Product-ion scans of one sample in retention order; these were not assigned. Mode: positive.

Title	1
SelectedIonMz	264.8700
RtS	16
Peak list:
226.894	999,
201.054	609,
208.883	588,
219.065	468,
173.060	432,
203.070	143,
201.128	94,
219.139	88,
247.060	83,
180.888	77,
211.120	77,
229.050	73,
191.070	73,
175.075	68,
185.862	58,
191.034	58,
78.950	51
//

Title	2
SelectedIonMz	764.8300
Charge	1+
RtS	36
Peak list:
80.948	999,
82.945	368,
216.923	319,
90.977	296,
198.862	279,
208.891	246,
258.818	202,
218.920	127,
206.895	110,
158.964	97,
256.821	96,
226.951	85,
266.849	82,
200.860	76,
268.846	70,
96.922	70,
372.341	60,
196.865	59,
350.950	57,
193.869	51,
206.805	50,
98.987	48
//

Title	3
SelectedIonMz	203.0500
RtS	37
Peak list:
203.053	999,
82.945	161,
179.951	161,
120.878	132,
161.940	108,
80.948	94,
102.903	28,
197.926	23,
175.076	23,
193.051	12,
179.916	12,
131.085	9
//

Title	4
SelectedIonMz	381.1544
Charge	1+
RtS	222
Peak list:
363.153	999,
299.128	935,
317.140	914,
363.105	896,
317.104	790,
335.114	663,
345.134	660,
271.131	649,
289.107	586,
271.098	574,
257.117	538,
215.107	529,
299.091	526,
229.122	508,
281.117	493,
243.102	493,
345.096	490,
253.122	489,
225.092	474,
335.154	458,
229.086	450,
239.107	443,
327.124	430,
213.091	426,
199.112	419,
157.102	418,
227.106	405,
201.090	392,
211.113	369,
119.086	359,
145.101	355,
203.107	353,
159.081	352,
175.076	337,
185.096	337,
261.112	328
//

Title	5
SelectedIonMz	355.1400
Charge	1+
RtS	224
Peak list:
337.132	999,
291.123	892,
319.119	864,
273.112	839,
355.142	670,
203.106	602,
227.107	584,
245.117	577,
231.102	527,
217.122	496,
217.086	482,
301.107	465,
161.096	440,
189.092	417,
309.135	406,
199.112	406,
229.122	402,
187.112	382,
277.108	382,
109.065	378,
173.096	378,
163.075	362,
249.112	360,
291.086	352,
205.086	337,
159.080	335,
175.076	333,
245.081	329,
259.097	324,
157.101	324,
263.128	323,
171.117	323,
201.091	320,
201.127	310,
213.091	308,
319.156	306
//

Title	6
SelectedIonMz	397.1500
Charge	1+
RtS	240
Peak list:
333.134	999,
315.122	975,
379.141	958,
361.129	937,
287.128	776,
343.118	638,
269.117	594,
397.146	535,
351.147	519,
227.108	463,
297.111	439,
241.123	407,
173.096	407,
215.107	400,
189.091	390,
243.102	372,
333.097	370,
245.117	369,
231.101	368,
199.111	367,
157.101	366,
271.133	357,
301.107	342,
187.112	338,
305.138	338,
159.080	335,
255.103	335,
243.138	316,
229.122	315,
109.065	315,
259.133	314,
287.092	308,
213.091	300,
273.112	295,
305.102	292,
291.122	288
//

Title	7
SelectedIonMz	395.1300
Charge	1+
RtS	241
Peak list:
395.136	999,
377.121	830,
331.118	766,
377.173	698,
359.151	593,
285.112	559,
313.143	534,
349.130	499,
313.107	491,
359.109	420,
257.116	419,
331.155	413,
303.123	403,
243.100	388,
227.107	355,
239.107	353,
183.116	334,
211.113	333,
241.122	332,
157.101	329,
341.139	328,
215.108	326,
267.101	324,
267.138	312,
199.111	297,
285.148	296,
171.118	294,
213.091	291,
109.065	276,
229.121	273,
185.097	269,
201.090	263,
271.133	253,
253.122	250,
225.128	249,
145.101	249
//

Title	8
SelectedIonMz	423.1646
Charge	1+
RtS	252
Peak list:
405.162	999,
341.139	871,
423.168	761,
359.147	758,
387.145	694,
359.117	651,
313.143	578,
405.117	380,
211.112	379,
281.117	377,
253.123	374,
267.102	372,
299.128	357,
285.112	350,
313.106	345,
269.118	344,
295.132	335,
271.133	326,
331.120	318,
241.123	317,
229.123	313,
109.065	313,
377.163	310,
213.091	307,
201.091	299,
369.134	293,
135.080	290,
199.111	290,
159.080	289,
243.102	281,
297.112	281,
267.137	281,
105.070	280,
255.138	277,
223.112	276,
227.107	273
//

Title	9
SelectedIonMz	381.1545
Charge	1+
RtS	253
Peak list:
317.139	999,
381.157	985,
345.135	983,
363.148	941,
299.128	771,
271.133	635,
317.103	590,
229.123	549,
289.143	506,
327.123	505,
257.117	473,
253.123	471,
243.102	455,
227.107	418,
171.117	412,
211.112	388,
363.101	383,
303.124	382,
185.097	370,
335.112	360,
289.107	351,
335.150	348,
275.125	322,
215.107	320,
157.101	317,
203.107	314,
199.112	308,
239.108	306,
271.097	306,
159.081	305,
173.096	298,
225.127	295,
177.091	291,
227.143	287,
183.117	280,
231.101	275
//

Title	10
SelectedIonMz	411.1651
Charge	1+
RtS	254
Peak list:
329.139	999,
393.160	874,
375.146	751,
347.149	697,
411.168	661,
347.111	540,
301.143	509,
283.133	489,
357.134	475,
301.107	442,
241.122	421,
329.102	421,
227.107	418,
311.128	406,
229.123	399,
287.128	389,
273.113	383,
255.102	368,
393.118	364,
257.118	364,
245.116	360,
211.112	355,
269.117	338,
375.100	337,
215.107	336,
109.065	328,
319.118	317,
225.128	316,
173.096	312,
365.123	304,
183.117	292,
365.161	292,
123.080	287,
213.091	285,
177.091	284,
157.102	283
//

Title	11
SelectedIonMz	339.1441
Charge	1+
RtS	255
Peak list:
321.137	999,
275.128	959,
339.147	865,
303.123	858,
257.117	725,
229.122	719,
275.092	640,
293.139	514,
187.112	513,
201.091	495,
233.116	461,
247.133	450,
215.107	448,
293.102	443,
157.102	427,
173.096	416,
189.091	400,
203.107	391,
321.097	347,
161.096	341,
191.106	340,
159.117	337,
261.113	337,
205.122	333,
285.112	330,
177.091	330,
175.112	320,
303.159	319,
185.096	314,
231.137	312,
163.076	310,
229.088	308,
201.127	301,
145.102	292,
219.103	289,
257.153	288
//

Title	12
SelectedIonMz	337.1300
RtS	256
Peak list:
337.130	999,
319.120	619,
273.113	592,
319.158	473,
291.124	449,
245.115	368,
301.108	357,
227.106	342,
301.144	333,
203.107	328,
273.149	326,
157.101	307,
229.122	304,
199.112	288,
231.101	276,
171.117	257,
217.122	254,
231.137	251,
255.138	246,
173.096	244,
159.117	243,
213.128	241,
161.096	236,
175.075	230,
213.091	229,
185.132	228,
255.100	224,
185.096	222,
187.111	221,
189.090	219,
183.117	216,
159.081	211,
215.107	209,
291.160	203,
131.086	200,
119.086	194
//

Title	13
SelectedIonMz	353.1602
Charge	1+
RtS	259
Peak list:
353.163	999,
335.152	857,
289.107	829,
289.144	823,
215.107	698,
335.115	672,
317.139	629,
271.131	580,
243.139	500,
229.122	487,
307.119	464,
243.101	429,
157.101	403,
187.112	394,
317.102	394,
261.111	386,
271.097	385,
299.128	378,
173.097	376,
201.091	369,
201.128	365,
171.117	350,
307.157	340,
203.106	336,
199.112	336,
245.117	329,
257.117	304,
217.121	296,
119.086	295,
161.096	285,
233.117	282,
189.092	279,
143.086	279,
185.096	278,
173.133	275,
187.075	275
//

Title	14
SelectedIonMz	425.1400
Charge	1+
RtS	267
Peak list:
361.129	999,
407.127	827,
389.116	698,
343.152	694,
343.120	682,
315.123	622,
389.167	607,
269.117	552,
325.144	532,
379.137	477,
297.112	471,
287.128	455,
407.184	439,
297.148	434,
227.107	414,
273.112	413,
271.133	411,
371.113	400,
333.134	399,
199.112	394,
315.160	386,
301.107	379,
361.166	374,
213.128	371,
253.122	367,
183.117	364,
325.107	363,
177.091	363,
109.065	362,
215.107	353,
257.118	351,
243.138	350,
241.123	347,
231.102	347,
159.081	337,
171.117	332
//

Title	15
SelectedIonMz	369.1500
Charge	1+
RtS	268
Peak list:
305.140	999,
333.136	996,
351.148	926,
287.129	902,
173.096	566,
315.124	558,
259.132	552,
245.117	525,
277.145	490,
231.102	472,
217.123	443,
305.103	431,
269.119	426,
121.065	417,
109.065	399,
259.096	398,
199.112	389,
147.081	385,
131.086	382,
241.123	377,
189.091	373,
145.102	370,
151.075	369,
187.112	368,
273.115	367,
227.107	363,
125.060	361,
203.107	361,
291.121	357,
175.076	357,
323.147	355,
157.101	350,
171.116	349,
217.087	341,
277.109	334,
161.096	329
//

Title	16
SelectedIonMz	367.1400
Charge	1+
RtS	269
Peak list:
303.123	999,
349.130	930,
331.118	788,
257.117	668,
321.134	627,
331.155	586,
215.107	585,
285.112	584,
349.169	488,
285.149	467,
229.123	457,
275.128	455,
243.101	438,
303.159	381,
241.123	380,
243.138	377,
171.117	375,
157.101	364,
173.096	364,
261.111	343,
187.112	334,
119.086	333,
189.092	330,
201.090	326,
313.143	322,
177.091	315,
145.102	306,
201.128	304,
213.128	303,
239.107	300,
217.122	299,
161.096	296,
259.132	289,
109.065	288,
199.112	286,
203.107	285
//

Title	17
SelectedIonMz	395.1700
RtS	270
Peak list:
395.173	999,
331.118	931,
313.143	924,
377.166	854,
285.112	818,
377.117	763,
359.151	760,
331.154	722,
349.129	641,
313.107	575,
303.123	551,
257.117	525,
285.148	517,
243.138	499,
271.133	489,
267.137	452,
341.140	439,
215.107	436,
229.122	428,
201.091	421,
243.101	414,
241.122	403,
227.108	399,
225.127	392,
157.101	387,
359.112	381,
189.091	378,
253.123	372,
287.128	371,
267.103	369,
269.119	365,
171.117	360,
175.075	356,
213.128	349,
271.098	342,
211.112	337
//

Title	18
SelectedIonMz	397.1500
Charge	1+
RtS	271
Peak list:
333.134	999,
379.136	954,
361.129	953,
315.123	897,
287.128	713,
269.117	513,
351.145	510,
361.166	490,
343.119	489,
315.159	482,
241.122	470,
305.139	423,
171.117	404,
343.155	403,
173.096	403,
259.133	401,
291.123	398,
271.133	391,
161.096	375,
255.101	353,
245.117	340,
199.112	334,
273.112	330,
203.107	329,
227.107	323,
185.097	314,
229.123	313,
297.113	310,
177.091	310,
231.101	309,
217.123	306,
119.085	300,
183.117	297,
175.113	293,
243.138	293,
187.112	292
//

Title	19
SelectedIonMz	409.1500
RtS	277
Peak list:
409.145	999,
391.137	733,
345.135	659,
327.123	593,
299.128	573,
373.122	519,
363.145	426,
373.173	362,
271.133	356,
317.139	338,
327.159	302,
239.107	295,
257.117	292,
355.119	285,
241.123	284,
285.111	270,
281.117	265,
203.106	258,
253.123	256,
301.142	253,
173.096	252,
123.080	252,
215.107	245,
109.065	240,
345.172	236,
211.112	235,
229.123	229,
303.123	229,
243.101	228,
243.138	227,
283.132	219,
183.117	215,
299.164	211,
197.132	210,
331.119	210,
225.128	209
//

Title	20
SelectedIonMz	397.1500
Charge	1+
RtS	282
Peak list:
379.137	999,
361.128	960,
333.134	935,
287.128	858,
315.122	829,
315.159	674,
227.107	579,
273.112	553,
269.117	535,
343.118	530,
351.144	512,
259.133	465,
199.112	447,
173.097	443,
361.166	430,
241.122	430,
271.132	414,
343.149	414,
297.148	405,
187.112	404,
319.118	402,
123.080	384,
255.101	372,
135.080	371,
215.107	362,
203.107	354,
145.101	353,
305.139	350,
291.122	349,
95.049	348,
189.091	348,
225.127	342,
183.116	340,
217.122	339,
119.086	329,
157.101	329
//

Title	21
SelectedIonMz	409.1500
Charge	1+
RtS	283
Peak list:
409.145	999,
391.135	661,
345.134	645,
373.125	503,
327.122	468,
363.144	452,
299.128	391,
327.159	373,
373.168	340,
391.179	300,
345.172	260,
317.139	251,
281.117	249,
303.123	240,
213.127	238,
215.107	229,
271.133	228,
211.113	225,
255.138	222,
197.096	219,
257.117	219,
309.148	218,
285.113	218,
283.132	216,
171.117	215,
183.117	212,
157.101	212,
229.123	212,
301.143	211,
355.154	209,
243.138	208,
281.153	205,
253.124	205,
239.107	203,
201.091	202,
173.096	192
//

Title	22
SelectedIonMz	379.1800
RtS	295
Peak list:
379.177	999,
361.128	911,
315.158	910,
315.122	812,
361.167	789,
343.155	683,
343.118	617,
297.148	563,
333.136	504,
269.117	501,
241.123	494,
333.166	479,
287.128	463,
269.152	438,
227.143	422,
145.101	409,
157.101	401,
227.107	393,
325.143	383,
171.117	381,
105.070	376,
297.112	364,
255.138	364,
183.117	347,
213.127	336,
199.112	334,
243.139	333,
211.112	324,
273.113	319,
301.143	308,
197.132	308,
225.128	302,
209.133	296,
169.101	293,
229.122	289,
255.101	289
//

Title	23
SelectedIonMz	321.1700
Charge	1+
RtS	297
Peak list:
321.174	999,
303.160	727,
275.128	636,
303.124	607,
257.117	601,
229.122	557,
187.112	485,
257.153	460,
261.147	458,
173.096	414,
171.117	389,
159.117	377,
285.148	372,
201.128	347,
215.107	340,
285.112	340,
215.143	328,
157.102	302,
243.138	297,
159.081	291,
145.101	286,
231.138	262,
183.117	262,
119.086	256,
213.128	256,
133.102	251,
247.132	247,
201.090	236,
217.122	235,
211.112	231,
107.085	229,
105.070	225,
275.165	222,
109.065	208,
189.128	204,
131.085	203
//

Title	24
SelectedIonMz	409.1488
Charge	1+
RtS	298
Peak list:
391.133	999,
345.134	879,
373.125	764,
299.128	760,
363.144	748,
327.159	708,
345.171	602,
327.122	586,
253.122	552,
257.117	505,
373.170	491,
391.186	473,
255.137	466,
157.101	443,
271.133	440,
173.096	417,
355.154	415,
225.128	406,
285.149	398,
215.107	386,
161.096	379,
123.081	378,
107.085	375,
229.123	374,
211.112	374,
199.111	370,
281.117	367,
317.138	367,
267.138	365,
299.164	363,
187.112	345,
241.122	344,
243.102	339,
301.144	339,
109.065	334,
285.112	332
//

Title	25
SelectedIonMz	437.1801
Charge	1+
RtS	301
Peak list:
355.154	999,
373.167	829,
401.158	796,
419.178	677,
327.159	664,
173.096	501,
309.148	485,
373.122	484,
419.130	470,
119.086	441,
383.149	420,
211.111	396,
135.080	377,
267.138	376,
337.143	369,
391.177	368,
187.112	367,
109.065	364,
327.122	363,
199.112	361,
239.107	353,
107.086	348,
145.101	348,
159.080	336,
255.137	333,
295.132	330,
253.123	329,
283.133	326,
345.169	323,
121.065	320,
359.150	320,
313.143	318,
227.107	317,
203.106	313,
123.080	308,
147.081	306
//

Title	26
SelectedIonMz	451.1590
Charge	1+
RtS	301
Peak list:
433.140	999,
369.173	984,
415.184	726,
387.187	726,
359.150	697,
351.161	680,
387.143	631,
415.136	608,
369.133	604,
341.138	591,
433.194	568,
313.143	557,
161.096	554,
109.065	551,
211.112	547,
327.159	547,
405.153	522,
323.163	499,
397.164	491,
95.049	490,
323.127	487,
121.101	485,
135.081	482,
299.128	481,
187.075	468,
295.132	457,
93.070	455,
185.096	451,
341.176	445,
263.143	442,
267.138	442,
447.346	437,
123.080	432,
151.076	428,
255.137	423,
147.081	419
//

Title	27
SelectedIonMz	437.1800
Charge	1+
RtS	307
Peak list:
419.175	999,
401.161	938,
355.155	911,
327.159	706,
373.166	701,
313.142	575,
109.065	498,
327.122	484,
309.148	463,
295.132	463,
391.176	461,
383.149	451,
285.148	424,
119.086	419,
267.138	407,
145.101	402,
299.164	397,
337.143	382,
183.117	380,
281.153	379,
257.118	379,
157.101	375,
229.123	372,
189.091	361,
225.127	356,
253.123	347,
243.101	346,
373.128	342,
133.102	341,
159.081	340,
95.049	339,
215.107	337,
227.107	333,
213.127	332,
161.097	331,
187.113	330
//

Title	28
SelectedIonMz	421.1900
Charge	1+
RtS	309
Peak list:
421.190	999,
403.184	362,
357.170	308,
357.133	283,
385.167	267,
339.159	262,
403.129	257,
329.139	253,
311.164	247,
339.122	228,
311.127	218,
375.142	216,
95.049	194,
385.127	185,
119.086	185,
375.183	172,
255.137	167,
157.101	166,
297.148	160,
315.122	155,
143.086	155,
213.091	147,
367.154	146,
253.122	145,
211.112	145,
213.128	145,
227.107	143,
185.097	142,
159.117	140,
361.165	139,
283.133	137,
199.112	136,
133.101	135,
123.081	134,
297.112	132,
269.152	132
//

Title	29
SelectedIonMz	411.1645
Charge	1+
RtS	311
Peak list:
393.152	999,
347.149	905,
375.142	780,
329.138	766,
411.161	707,
301.142	646,
283.132	635,
241.122	536,
311.127	451,
287.127	444,
375.186	437,
365.160	435,
269.117	428,
357.133	426,
177.091	425,
255.137	408,
109.065	384,
229.123	368,
123.080	361,
107.085	356,
171.117	356,
227.106	349,
119.086	348,
173.096	346,
257.153	345,
315.123	328,
351.145	321,
259.132	320,
243.138	304,
319.155	304,
133.101	304,
305.137	302,
187.112	298,
213.127	294,
217.086	289,
163.075	288
//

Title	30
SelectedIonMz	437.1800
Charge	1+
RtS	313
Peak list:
437.185	999,
419.175	862,
355.155	725,
401.157	626,
373.167	548,
267.138	459,
309.148	422,
313.143	414,
135.080	337,
285.148	329,
327.159	312,
391.177	312,
337.143	306,
331.154	299,
119.086	299,
253.122	296,
383.150	293,
227.107	291,
157.101	290,
373.127	284,
109.065	281,
173.096	278,
201.091	277,
271.132	275,
95.049	271,
123.081	271,
269.117	262,
327.123	255,
145.101	255,
311.163	254,
295.133	250,
143.086	248,
83.050	245,
147.080	242,
345.134	241,
345.171	240
//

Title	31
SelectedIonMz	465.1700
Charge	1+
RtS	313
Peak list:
465.173	999,
447.159	463,
383.145	409,
401.161	374,
109.065	336,
145.101	309,
161.096	291,
267.139	289,
107.085	289,
119.086	280,
105.069	278,
213.091	277,
93.070	274,
429.148	264,
135.080	251,
123.081	248,
177.091	248,
411.141	246,
365.138	243,
373.165	239,
295.133	237,
83.049	230,
157.101	230,
203.107	228,
327.159	227,
159.117	227,
201.091	226,
215.107	220,
121.065	217,
95.049	213,
125.060	212,
217.121	212,
185.096	210,
173.096	205,
355.155	204,
159.081	204
//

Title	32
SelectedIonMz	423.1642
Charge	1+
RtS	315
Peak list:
359.149	999,
405.150	979,
341.138	738,
387.139	721,
313.142	614,
377.160	584,
387.186	517,
271.133	474,
341.175	472,
405.196	472,
109.065	448,
267.137	421,
225.128	410,
331.155	404,
369.133	400,
285.148	399,
295.131	397,
359.187	391,
157.101	382,
119.086	363,
323.127	359,
161.096	356,
243.137	353,
229.123	351,
299.127	351,
317.138	350,
211.112	339,
253.122	334,
199.112	332,
133.101	332,
173.096	330,
147.081	329,
215.107	329,
217.123	326,
323.164	324,
83.049	324
//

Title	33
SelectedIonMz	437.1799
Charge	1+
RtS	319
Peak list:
437.184	999,
373.166	671,
355.155	664,
401.161	591,
419.174	589,
313.143	391,
281.153	370,
199.112	323,
327.159	317,
189.091	309,
241.123	307,
383.149	303,
419.130	301,
285.149	299,
173.097	297,
337.143	292,
283.134	280,
119.086	276,
109.065	275,
345.171	269,
83.049	267,
295.133	265,
157.101	265,
161.096	262,
331.154	260,
341.138	253,
391.177	250,
253.123	249,
211.112	249,
359.150	235,
159.081	235,
95.049	232,
107.086	232,
225.128	230,
105.070	229,
143.085	226
//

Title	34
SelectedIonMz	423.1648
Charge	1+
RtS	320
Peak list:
359.149	999,
405.147	791,
387.141	710,
313.143	678,
405.195	605,
341.142	576,
341.170	524,
377.159	482,
107.086	421,
359.187	394,
121.101	385,
317.138	378,
119.085	369,
145.101	368,
159.081	366,
299.128	365,
387.182	358,
331.154	355,
369.171	354,
173.096	353,
171.117	353,
295.132	349,
253.122	346,
151.075	340,
211.112	334,
239.106	317,
267.137	317,
241.123	315,
297.149	315,
369.132	310,
285.149	307,
163.075	307,
287.128	303,
285.112	300,
161.096	294,
105.070	292
//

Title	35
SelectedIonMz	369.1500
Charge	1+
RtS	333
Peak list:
305.138	999,
287.128	892,
333.133	834,
351.141	796,
259.133	748,
241.122	553,
323.151	518,
231.138	481,
155.070	479,
315.122	470,
277.144	468,
287.163	466,
107.086	465,
119.085	461,
171.117	456,
333.170	453,
159.117	451,
315.159	440,
95.049	436,
245.117	421,
291.123	418,
109.065	418,
203.106	409,
173.096	391,
187.111	380,
369.146	375,
135.080	371,
123.080	371,
305.174	370,
213.128	369,
145.101	362,
243.139	354,
185.132	340,
161.096	332,
189.091	331,
217.122	326
//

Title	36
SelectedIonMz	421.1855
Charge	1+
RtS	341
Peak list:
421.191	999,
403.177	429,
357.172	371,
339.159	325,
385.165	320,
311.165	236,
109.065	220,
269.153	197,
283.132	190,
367.154	185,
357.134	183,
297.148	175,
255.138	169,
211.112	166,
329.176	165,
311.127	165,
293.154	161,
159.080	154,
199.112	149,
315.159	148,
403.135	148,
123.080	145,
107.085	144,
343.156	139,
375.181	139,
229.122	139,
187.112	137,
83.049	134,
375.145	132,
133.101	132,
131.085	130,
361.165	130,
171.117	128,
281.153	128,
359.184	126,
227.106	125
//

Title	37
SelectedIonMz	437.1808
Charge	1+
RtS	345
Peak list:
437.178	999,
419.169	549,
373.165	420,
355.154	370,
401.155	342,
309.148	272,
327.159	268,
391.178	262,
313.143	231,
145.101	230,
119.086	213,
159.117	213,
383.147	210,
345.170	208,
161.096	205,
107.086	203,
109.065	202,
217.123	191,
157.101	190,
133.101	190,
359.150	190,
171.117	189,
331.154	189,
227.107	187,
215.107	186,
225.128	186,
267.138	177,
357.169	176,
83.049	173,
337.143	171,
285.147	169,
341.138	165,
199.112	164,
419.214	163,
113.060	162,
105.070	161
//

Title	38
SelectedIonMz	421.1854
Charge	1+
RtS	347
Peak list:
421.191	999,
357.170	418,
403.180	409,
339.159	336,
385.165	324,
297.148	246,
403.136	210,
311.164	203,
375.184	194,
293.153	182,
107.086	178,
329.174	177,
161.097	174,
367.154	171,
313.180	155,
255.138	155,
343.155	151,
105.070	148,
173.097	146,
135.081	143,
227.107	141,
93.070	140,
269.154	140,
145.102	140,
175.075	139,
109.065	137,
159.081	136,
375.143	135,
283.169	133,
169.101	133,
321.147	132,
171.117	130,
133.101	129,
119.086	128,
157.101	127,
215.107	126
//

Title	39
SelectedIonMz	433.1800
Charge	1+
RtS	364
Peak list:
164.108	999,
369.170	901,
415.175	744,
415.296	670,
397.165	620,
323.165	620,
225.130	601,
121.065	584,
145.101	566,
387.181	545,
351.158	545,
309.148	539,
109.065	533,
133.102	529,
415.216	516,
107.086	506,
159.081	498,
123.080	472,
121.101	456,
177.090	445,
267.138	441,
199.113	438,
135.081	432,
157.102	430,
203.107	427,
159.117	425,
239.143	416,
119.085	412,
83.049	392,
185.096	357,
397.208	331,
81.070	280,
195.117	276,
229.122	273,
147.081	271,
95.086	265
//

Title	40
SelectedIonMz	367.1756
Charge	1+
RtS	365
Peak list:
367.171	999,
303.158	878,
349.165	844,
285.148	715,
331.154	661,
321.170	467,
243.138	457,
257.153	455,
289.143	398,
349.127	360,
321.133	358,
171.117	354,
313.143	341,
145.101	340,
177.091	317,
159.117	317,
229.123	307,
173.132	306,
119.086	304,
261.148	301,
187.112	295,
157.102	293,
197.133	291,
103.050	288,
121.101	285,
215.107	285,
257.116	283,
275.161	279,
107.085	269,
109.065	263,
147.117	263,
303.122	259,
161.096	256,
123.080	252,
149.096	249,
296.130	249
//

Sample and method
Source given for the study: environmental samples
Instrument: Q Exactive
Preparation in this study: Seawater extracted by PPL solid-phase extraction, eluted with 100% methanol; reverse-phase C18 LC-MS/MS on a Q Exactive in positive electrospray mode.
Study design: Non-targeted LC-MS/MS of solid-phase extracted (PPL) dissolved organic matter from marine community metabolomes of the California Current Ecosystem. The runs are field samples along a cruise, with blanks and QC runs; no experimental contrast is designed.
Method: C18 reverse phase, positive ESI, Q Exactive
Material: seawater dissolved organic matter
Extract: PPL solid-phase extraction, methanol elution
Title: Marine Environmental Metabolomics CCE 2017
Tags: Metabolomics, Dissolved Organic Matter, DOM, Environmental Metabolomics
